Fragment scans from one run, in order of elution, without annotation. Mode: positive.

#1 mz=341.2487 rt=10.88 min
- 125.131 / 861
- 159.114 / 820
- 163.073 / 861
- 174.101 / 738
- 227.143 / 942
- 230.085 / 1476
- 242.976 / 1066
- 267.273 / 984
- 268.893 / 1147
- 298.260 / 942
- 324.146 / 533
- 338.123 / 1353
- 339.109 / 779
- 339.257 / 533
- 341.247 / 10000

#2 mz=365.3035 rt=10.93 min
- 133.099 / 427
- 145.810 / 360
- 161.131 / 360
- 175.132 / 400
- 179.136 / 668
- 184.072 / 387
- 204.181 / 214
- 210.154 / 454
- 219.166 / 414
- 238.171 / 441
- 244.990 / 414
- 291.158 / 280
- 327.200 / 320
- 335.307 / 494
- 346.307 / 214
- 346.350 / 214
- 362.794 / 387
- 363.145 / 254
- 363.177 / 654
- 363.254 / 788
- 363.300 / 1549
- 363.795 / 841
- 365.301 / 10000

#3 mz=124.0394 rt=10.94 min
- 115.961 / 651
- 124.041 / 10000

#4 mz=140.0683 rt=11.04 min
- 96.074 / 625
- 113.043 / 903
- 116.965 / 625
- 118.968 / 868
- 123.055 / 972
- 126.964 / 1146
- 128.918 / 590
- 140.070 / 10000

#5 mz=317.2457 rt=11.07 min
- 89.061 / 470
- 125.986 / 555
- 149.064 / 1688
- 217.232 / 491
- 249.180 / 342
- 252.865 / 470
- 293.701 / 555
- 295.710 / 449
- 297.135 / 406
- 298.268 / 342
- 298.314 / 406
- 315.268 / 449
- 317.248 / 10000

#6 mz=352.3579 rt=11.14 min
- 88.114 / 789
- 123.116 / 276
- 142.119 / 328
- 143.108 / 394
- 153.000 / 289
- 153.100 / 407
- 161.102 / 473
- 164.034 / 407
- 182.116 / 342
- 184.073 / 578
- 184.989 / 289
- 186.178 / 434
- 192.117 / 421
- 200.039 / 289
- 200.105 / 276
- 207.217 / 250
- 227.226 / 289
- 245.053 / 499
- 247.235 / 289
- 248.057 / 394
- 254.253 / 315
- 255.259 / 250
- 256.265 / 355
- 269.736 / 328
- 277.237 / 342
- 292.306 / 289
- 310.342 / 368
- 311.296 / 302
- 312.326 / 263
- 313.152 / 302
- 313.291 / 565
- 331.300 / 1760
- 332.314 / 407
- 333.243 / 263
- 344.305 / 460
- 352.359 / 10000

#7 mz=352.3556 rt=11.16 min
- 81.075 / 145
- 83.087 / 138
- 88.115 / 527
- 108.090 / 158
- 122.074 / 171
- 135.120 / 303
- 136.822 / 158
- 147.083 / 191
- 156.117 / 224
- 165.021 / 165
- 170.156 / 270
- 181.162 / 171
- 184.080 / 218
- 184.170 / 336
- 188.197 / 132
- 192.140 / 152
- 228.203 / 158
- 257.229 / 158
- 268.268 / 125
- 269.236 / 138
- 272.142 / 191
- 286.976 / 218
- 298.316 / 185
- 309.925 / 231
- 311.170 / 145
- 331.299 / 580
- 332.302 / 211
- 333.200 / 158
- 337.345 / 145
- 343.288 / 145
- 349.286 / 145
- 349.314 / 191
- 350.170 / 171
- 350.271 / 185
- 350.318 / 514
- 352.358 / 10000

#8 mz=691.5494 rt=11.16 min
- 123.111 / 552
- 129.075 / 446
- 131.089 / 457
- 135.119 / 658
- 145.100 / 584
- 157.123 / 457
- 159.118 / 1932
- 161.134 / 457
- 173.141 / 594
- 175.151 / 457
- 187.147 / 457
- 199.146 / 446
- 207.142 / 796
- 215.143 / 510
- 215.173 / 393
- 227.181 / 478
- 241.190 / 435
- 245.148 / 424
- 254.202 / 467
- 265.246 / 457
- 273.194 / 393
- 283.264 / 1528
- 284.268 / 552
- 293.261 / 403
- 313.280 / 424
- 337.253 / 2695
- 355.261 / 7993
- 355.406 / 531
- 356.264 / 1698
- 373.269 / 10000
- 374.282 / 2749
- 391.282 / 2622
- 392.284 / 966
- 537.493 / 393
- 689.316 / 648
- 689.512 / 446

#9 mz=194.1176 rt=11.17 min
- 135.044 / 1493
- 194.117 / 10000

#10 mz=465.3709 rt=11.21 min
- 81.072 / 213
- 113.003 / 638
- 116.077 / 213
- 123.109 / 280
- 135.116 / 232
- 156.040 / 232
- 157.048 / 222
- 168.108 / 309
- 169.025 / 1382
- 178.165 / 261
- 178.879 / 251
- 181.930 / 251
- 182.194 / 251
- 185.132 / 580
- 222.103 / 271
- 223.070 / 222
- 229.029 / 309
- 238.264 / 232
- 243.163 / 271
- 247.048 / 242
- 286.986 / 261
- 297.162 / 271
- 300.964 / 232
- 333.309 / 271
- 337.202 / 213
- 377.206 / 271
- 399.847 / 280
- 407.321 / 251
- 441.824 / 328
- 442.519 / 232
- 443.968 / 242
- 453.367 / 338
- 462.373 / 464
- 463.332 / 483
- 463.375 / 667
- 465.372 / 10000

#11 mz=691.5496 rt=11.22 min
- 123.079 / 422
- 141.129 / 408
- 145.094 / 540
- 147.121 / 593
- 159.122 / 764
- 161.133 / 566
- 179.104 / 422
- 188.120 / 422
- 207.148 / 501
- 213.162 / 1226
- 227.180 / 593
- 241.154 / 395
- 242.200 / 514
- 243.171 / 422
- 245.152 / 988
- 264.269 / 527
- 283.265 / 764
- 319.238 / 435
- 333.096 / 514
- 337.247 / 948
- 338.260 / 619
- 353.253 / 487
- 355.264 / 10000
- 356.265 / 3149
- 373.278 / 2397
- 374.273 / 790
- 389.268 / 659
- 390.277 / 514
- 551.514 / 408
- 637.529 / 1396
- 638.538 / 751
- 656.539 / 474
- 673.547 / 448
- 688.505 / 540
- 689.446 / 632
- 689.496 / 487

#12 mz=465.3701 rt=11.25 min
- 113.000 / 2935
- 123.044 / 1631
- 135.117 / 1141
- 136.126 / 1467
- 140.145 / 1414
- 143.086 / 1631
- 149.011 / 1141
- 169.028 / 2771
- 174.002 / 1359
- 187.031 / 1359
- 195.122 / 1414
- 199.057 / 1740
- 202.167 / 1141
- 206.205 / 1305
- 221.129 / 1250
- 223.876 / 1141
- 243.076 / 1740
- 281.140 / 1631
- 321.328 / 2119
- 333.312 / 1141
- 334.161 / 1305
- 339.193 / 1359
- 347.356 / 1467
- 356.214 / 1196
- 385.759 / 1848
- 403.205 / 2336
- 408.332 / 1196
- 421.721 / 1740
- 422.254 / 2010
- 427.155 / 1250
- 446.301 / 1467
- 447.365 / 1522
- 462.814 / 1793
- 463.251 / 1576
- 463.340 / 2391
- 465.369 / 10000

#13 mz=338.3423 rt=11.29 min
- 79.990 / 632
- 83.090 / 520
- 84.091 / 632
- 85.101 / 632
- 95.085 / 911
- 97.102 / 483
- 107.087 / 651
- 109.100 / 818
- 114.094 / 558
- 123.114 / 409
- 133.102 / 483
- 135.117 / 669
- 139.117 / 595
- 142.123 / 892
- 156.137 / 409
- 162.911 / 502
- 170.154 / 967
- 171.154 / 428
- 184.166 / 781
- 186.008 / 558
- 198.182 / 409
- 212.203 / 613
- 236.994 / 465
- 240.233 / 1412
- 247.244 / 651
- 254.283 / 520
- 272.840 / 502
- 279.313 / 465
- 314.909 / 520
- 315.697 / 632
- 317.302 / 465
- 321.313 / 836
- 322.319 / 948
- 336.071 / 483
- 336.287 / 483
- 338.338 / 10000

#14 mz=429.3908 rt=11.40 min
- 83.083 / 417
- 95.060 / 435
- 95.088 / 454
- 109.101 / 10000
- 111.085 / 435
- 121.094 / 508
- 127.114 / 1543
- 137.133 / 417
- 147.114 / 454
- 149.056 / 435
- 166.091 / 472
- 177.126 / 871
- 181.158 / 635
- 184.070 / 563
- 185.130 / 708
- 190.999 / 526
- 197.135 / 690
- 199.113 / 581
- 205.194 / 472
- 229.159 / 399
- 243.219 / 399
- 246.194 / 599
- 267.266 / 417
- 267.291 / 635
- 296.809 / 653
- 374.186 / 417
- 380.272 / 472
- 387.709 / 454
- 393.369 / 1180
- 393.384 / 1343
- 409.348 / 925
- 411.382 / 2468
- 413.231 / 671
- 413.367 / 490
- 427.306 / 2612
- 427.358 / 8257

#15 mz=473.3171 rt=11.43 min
- 123.119 / 240
- 133.014 / 240
- 149.002 / 292
- 173.040 / 448
- 229.100 / 427
- 249.069 / 5010
- 250.075 / 927
- 250.189 / 365
- 258.102 / 333
- 287.236 / 250
- 299.261 / 490
- 305.105 / 844
- 305.132 / 4324
- 313.987 / 281
- 337.199 / 323
- 338.090 / 333
- 361.054 / 469
- 361.193 / 10000
- 362.191 / 1719
- 363.203 / 302
- 401.784 / 260
- 417.180 / 354
- 417.216 / 469
- 417.258 / 4646
- 418.044 / 333
- 418.255 / 625
- 418.287 / 344
- 419.264 / 375
- 430.388 / 323
- 432.045 / 260
- 435.249 / 250
- 470.428 / 396
- 470.469 / 250
- 471.262 / 312
- 471.341 / 1042
- 473.319 / 9800

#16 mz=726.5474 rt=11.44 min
- 122.100 / 152
- 127.056 / 146
- 127.121 / 187
- 173.132 / 146
- 180.097 / 152
- 184.075 / 157
- 186.020 / 172
- 215.144 / 217
- 217.150 / 146
- 258.161 / 268
- 273.209 / 152
- 285.247 / 207
- 299.259 / 283
- 337.090 / 146
- 355.182 / 152
- 430.316 / 141
- 440.282 / 374
- 454.292 / 217
- 488.216 / 172
- 538.515 / 172
- 564.505 / 242
- 565.501 / 263
- 596.338 / 146
- 609.398 / 141
- 650.297 / 141
- 687.211 / 167
- 687.998 / 202
- 720.644 / 182
- 723.485 / 212
- 723.533 / 182
- 724.173 / 242
- 724.840 / 353
- 726.549 / 10000

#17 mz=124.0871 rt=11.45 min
- 109.076 / 1051
- 124.088 / 10000

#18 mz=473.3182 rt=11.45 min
- 85.101 / 391
- 97.029 / 300
- 147.096 / 338
- 147.114 / 352
- 158.062 / 338
- 171.012 / 286
- 173.036 / 352
- 173.086 / 286
- 228.141 / 469
- 232.147 / 260
- 235.233 / 352
- 249.069 / 3372
- 250.071 / 521
- 271.095 / 286
- 305.130 / 3242
- 306.096 / 338
- 306.136 / 260
- 318.925 / 391
- 320.820 / 260
- 340.139 / 300
- 361.193 / 6157
- 362.195 / 1666
- 362.255 / 300
- 363.177 / 391
- 385.336 / 300
- 402.295 / 260
- 417.254 / 3477
- 418.267 / 560
- 419.734 / 312
- 425.302 / 338
- 434.935 / 326
- 435.250 / 286
- 435.310 / 338
- 439.036 / 378
- 471.341 / 2084
- 473.321 / 10000

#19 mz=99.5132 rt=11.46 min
- 97.012 / 7007
- 97.113 / 2600
- 97.647 / 1182
- 99.513 / 10000

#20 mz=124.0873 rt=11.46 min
- 83.061 / 1017
- 88.039 / 780
- 106.028 / 746
- 107.073 / 1051
- 124.085 / 10000

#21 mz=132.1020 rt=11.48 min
- 86.098 / 8237
- 88.006 / 771
- 98.076 / 551
- 100.010 / 386
- 109.022 / 579
- 110.016 / 826
- 111.006 / 1102
- 111.019 / 937
- 112.018 / 634
- 115.963 / 1157
- 120.024 / 1433
- 132.104 / 10000

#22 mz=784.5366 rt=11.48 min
- 87.044 / 214
- 184.080 / 350
- 238.251 / 317
- 239.255 / 354
- 252.268 / 206
- 254.250 / 358
- 256.267 / 202
- 271.284 / 206
- 286.066 / 650
- 294.281 / 674
- 312.291 / 917
- 336.230 / 222
- 480.272 / 835
- 481.269 / 243
- 488.484 / 230
- 506.491 / 473
- 507.491 / 325
- 522.503 / 243
- 523.493 / 267
- 524.385 / 214
- 524.502 / 10000
- 525.507 / 3491
- 526.512 / 835
- 780.739 / 214
- 782.484 / 473
- 782.522 / 601
- 784.530 / 1543

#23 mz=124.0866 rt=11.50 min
- 115.962 / 435
- 124.087 / 10000

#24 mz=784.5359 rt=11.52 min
- 238.252 / 1643
- 252.267 / 234
- 256.262 / 627
- 286.066 / 895
- 287.077 / 240
- 298.268 / 250
- 312.290 / 561
- 326.300 / 210
- 336.231 / 444
- 480.273 / 1192
- 481.273 / 391
- 506.494 / 584
- 507.501 / 230
- 522.480 / 237
- 524.504 / 10000
- 525.507 / 4016
- 526.513 / 715
- 782.517 / 2126
- 784.530 / 1847

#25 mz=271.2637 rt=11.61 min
- 82.062 / 829
- 103.076 / 1464
- 107.081 / 690
- 111.082 / 690
- 114.134 / 470
- 135.002 / 608
- 135.116 / 1575
- 139.988 / 387
- 145.038 / 525
- 203.140 / 690
- 235.202 / 470
- 243.244 / 525
- 271.265 / 10000

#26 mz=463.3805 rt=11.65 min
- 95.070 / 1053
- 120.081 / 1093
- 121.096 / 1012
- 122.072 / 1377
- 133.107 / 1295
- 137.097 / 1093
- 137.966 / 1215
- 139.074 / 2590
- 140.080 / 1174
- 166.046 / 1335
- 169.027 / 1133
- 206.112 / 1053
- 213.126 / 1012
- 232.052 / 1417
- 237.146 / 1012
- 245.126 / 1578
- 263.175 / 1538
- 265.131 / 1053
- 291.307 / 1093
- 319.218 / 1335
- 319.287 / 1295
- 327.786 / 1215
- 342.050 / 1012
- 375.368 / 1133
- 417.386 / 1093
- 420.730 / 3481
- 421.231 / 3523
- 421.739 / 1984
- 422.236 / 1012
- 430.737 / 2389
- 437.855 / 1012
- 445.359 / 3359
- 446.368 / 1215
- 461.312 / 2024
- 461.360 / 1781
- 463.379 / 10000

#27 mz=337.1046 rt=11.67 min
- 82.945 / 1212
- 96.095 / 1364
- 123.094 / 1515
- 128.052 / 1136
- 171.117 / 2122
- 174.994 / 1364
- 218.905 / 1364
- 249.171 / 1364
- 255.208 / 1364
- 313.703 / 3030
- 315.241 / 2197
- 317.302 / 3030
- 321.314 / 1212
- 325.212 / 1895
- 335.220 / 3030
- 335.315 / 4773
- 337.109 / 10000

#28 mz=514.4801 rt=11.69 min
- 81.066 / 972
- 83.085 / 508
- 86.095 / 676
- 95.087 / 486
- 111.121 / 676
- 178.133 / 613
- 210.214 / 1395
- 226.155 / 592
- 228.230 / 550
- 230.232 / 571
- 242.198 / 529
- 242.248 / 3657
- 243.255 / 592
- 253.124 / 508
- 254.242 / 719
- 255.215 / 867
- 266.287 / 508
- 266.855 / 634
- 267.294 / 550
- 284.261 / 698
- 284.315 / 676
- 310.704 / 508
- 359.274 / 571
- 370.347 / 486
- 466.329 / 782
- 470.315 / 867
- 478.902 / 676
- 493.405 / 550
- 496.478 / 6851
- 497.468 / 1903
- 501.348 / 529
- 511.018 / 486
- 511.288 / 613
- 512.391 / 719
- 512.527 / 550
- 514.479 / 10000

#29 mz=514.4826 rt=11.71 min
- 82.948 / 872
- 109.100 / 1644
- 135.120 / 839
- 141.092 / 839
- 143.071 / 1040
- 149.121 / 772
- 175.131 / 1006
- 184.977 / 906
- 189.089 / 839
- 201.111 / 973
- 214.225 / 772
- 217.205 / 1174
- 224.228 / 739
- 227.200 / 906
- 233.120 / 1006
- 242.244 / 1846
- 255.231 / 1309
- 263.133 / 939
- 266.287 / 1276
- 269.249 / 806
- 270.285 / 806
- 274.144 / 1107
- 284.294 / 939
- 307.088 / 939
- 331.198 / 939
- 427.112 / 839
- 427.774 / 1376
- 442.249 / 973
- 480.021 / 1241
- 496.479 / 5908
- 497.421 / 906
- 497.475 / 4160
- 498.483 / 1006
- 499.362 / 872
- 512.286 / 2047
- 514.487 / 10000

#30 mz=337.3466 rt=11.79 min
- 83.088 / 753
- 88.075 / 512
- 95.084 / 964
- 97.102 / 723
- 109.100 / 1265
- 133.081 / 663
- 142.997 / 723
- 167.069 / 723
- 215.013 / 512
- 244.161 / 1115
- 271.975 / 572
- 274.995 / 331
- 280.268 / 753
- 294.318 / 542
- 296.330 / 422
- 298.296 / 753
- 298.317 / 602
- 312.931 / 572
- 315.991 / 1085
- 317.281 / 693
- 318.316 / 663
- 319.326 / 753
- 320.296 / 331
- 321.306 / 783
- 322.921 / 361
- 334.288 / 723
- 335.178 / 1175
- 335.324 / 753
- 337.349 / 10000

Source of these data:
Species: Mus musculus
Mass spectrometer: Bruker impact HD (Q-TOF)
Time: embryonic day 17.5
Material: cecum
Data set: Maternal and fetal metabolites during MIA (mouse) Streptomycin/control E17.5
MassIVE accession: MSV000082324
